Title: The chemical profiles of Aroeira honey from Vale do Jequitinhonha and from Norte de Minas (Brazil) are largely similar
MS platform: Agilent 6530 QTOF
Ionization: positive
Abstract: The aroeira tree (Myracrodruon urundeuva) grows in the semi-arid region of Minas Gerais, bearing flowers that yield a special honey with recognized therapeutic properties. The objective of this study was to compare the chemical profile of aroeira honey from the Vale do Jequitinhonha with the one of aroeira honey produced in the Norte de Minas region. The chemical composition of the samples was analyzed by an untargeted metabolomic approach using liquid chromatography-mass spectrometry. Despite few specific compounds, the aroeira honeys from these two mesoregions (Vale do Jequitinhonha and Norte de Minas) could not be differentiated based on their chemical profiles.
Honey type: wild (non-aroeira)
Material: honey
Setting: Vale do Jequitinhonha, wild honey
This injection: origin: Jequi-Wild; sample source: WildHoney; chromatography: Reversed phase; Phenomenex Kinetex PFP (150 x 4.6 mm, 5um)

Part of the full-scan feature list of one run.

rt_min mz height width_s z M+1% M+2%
3.87 146.083 1.1e3 12 - - -
3.88 140.960 1.5e3 3 - - -
3.89 276.113 1.6e3 3 - - -
3.89 155.974 1.0e3 11 - - -
3.89 145.010 9.9e2 11 - - -
3.89 109.103 9.5e2 10 - - -
3.90 332.987 1.1e3 18 - - -
3.90 159.026 1.1e3 5 - - -
3.90 363.089 1.0e3 6 - - -
3.90 218.138 9.8e2 6 - - -
3.91 140.002 1.3e3 10 - - -
3.91 114.948 1.2e3 15 - - -
3.91 303.144 1.2e3 5 - - -
3.91 144.024 1.2e3 8 - - -
3.91 243.938 1.0e3 3 - - -
3.91 175.016 1.0e3 6 - - -
3.92 167.997 3.0e3 7 - - -
3.92 235.009 1.3e3 6 - - -
3.92 332.991 1.0e3 8 - - -
3.92 267.059 1.8e3 9 - - -
3.92 141.000 9.6e2 4 - - -
3.93 166.959 1.6e3 11 - - -
3.93 152.031 1.3e3 11 - - -
3.94 338.122 1.4e3 5 - - -
3.94 229.975 1.3e3 6 - - -
3.94 219.947 1.2e3 8 - - -
3.94 489.123 1.0e3 14 - - -
3.94 330.164 1.0e3 5 - - -
3.95 121.991 1.5e3 9 - - -
3.95 150.981 1.0e3 8 - - -
3.96 312.132 2.1e3 19 - - -
3.96 254.997 1.1e3 4 - - -
3.98 265.023 1.8e3 44 - - -
3.98 140.957 1.6e3 20 - - -
3.98 360.166 1.4e3 15 - - -
3.98 276.111 1.2e3 5 - - -
3.98 331.097 1.2e3 4 - - -
3.98 136.062 1.2e3 8 - - -
3.99 100.956 1.7e3 7 - - -
3.99 116.931 1.3e3 26 - - -
3.99 185.042 1.1e3 19 - - -
3.99 175.920 1.1e3 15 - - -
4.00 149.061 1.4e3 7 - - -
4.00 167.031 1.3e3 7 - - -
4.01 441.802 1.1e3 26 2 36 -
4.01 215.139 1.1e3 10 - - -
4.02 140.986 1.4e3 15 - - -
4.02 317.001 1.4e3 5 - - -
4.02 193.932 1.0e3 4 - - -
4.02 392.286 1.0e3 9 - - -
4.02 465.123 9.7e2 6 - - -
4.03 122.055 1.0e3 14 - - -
4.03 298.117 9.9e2 19 - - -
4.03 141.961 9.5e2 6 - - -
4.04 347.095 2.3e3 14 - - -
4.04 158.997 1.7e3 21 - - -
4.04 141.003 1.4e3 39 - - -
4.05 109.944 2.7e3 4 - - -
4.05 216.124 1.2e3 11 - - -
4.05 106.972 1.0e3 4 - - -
4.06 122.097 2.1e3 10 - - -
4.06 109.942 1.5e3 5 - - -
4.06 315.157 1.4e3 15 - - -
4.06 303.146 1.4e3 5 - - -
4.06 366.114 9.6e2 4 - - -
4.07 128.070 1.7e3 3 - - -
4.07 329.172 1.4e3 31 - - -
4.07 245.074 1.2e3 6 - - -
4.08 329.174 1.4e3 7 - - -
4.08 114.970 1.1e3 31 - - -
4.08 126.969 1.0e3 10 - - -
4.08 207.032 9.9e2 16 - - -
4.08 235.015 1.3e3 11 - - -
4.08 116.933 9.8e2 6 - - -
4.09 245.069 1.0e3 6 - - -
4.10 174.991 2.0e3 8 - - -
4.11 152.903 2.3e3 13 - - -
4.11 312.141 1.4e3 10 - - -
4.11 114.948 1.4e3 21 - - -
4.11 263.077 1.1e3 17 - - -
4.13 294.152 1.2e3 5 - - -
4.13 112.051 9.6e2 7 - - -
4.14 145.009 9.9e2 9 - - -
4.14 215.140 1.9e3 12 - - -
4.15 267.059 1.7e3 7 - - -
4.16 358.149 1.0e3 7 - - -
4.16 169.004 9.9e2 3 - - -
4.18 337.044 2.4e3 5 - - -
4.18 204.057 1.5e3 6 - - -
4.18 170.994 1.3e3 6 - - -
4.18 185.039 9.6e2 4 - - -
4.19 217.002 1.1e3 9 - - -
4.19 138.966 3.5e3 23 - - -
4.19 337.047 2.1e3 6 - - -
4.19 122.059 1.3e3 4 - - -
4.19 254.958 1.3e3 13 - - -
4.19 247.050 1.1e3 6 - - -
4.19 182.082 1.1e3 7 - - -
4.19 126.968 1.0e3 9 - - -
4.19 145.051 1.0e3 3 - - -
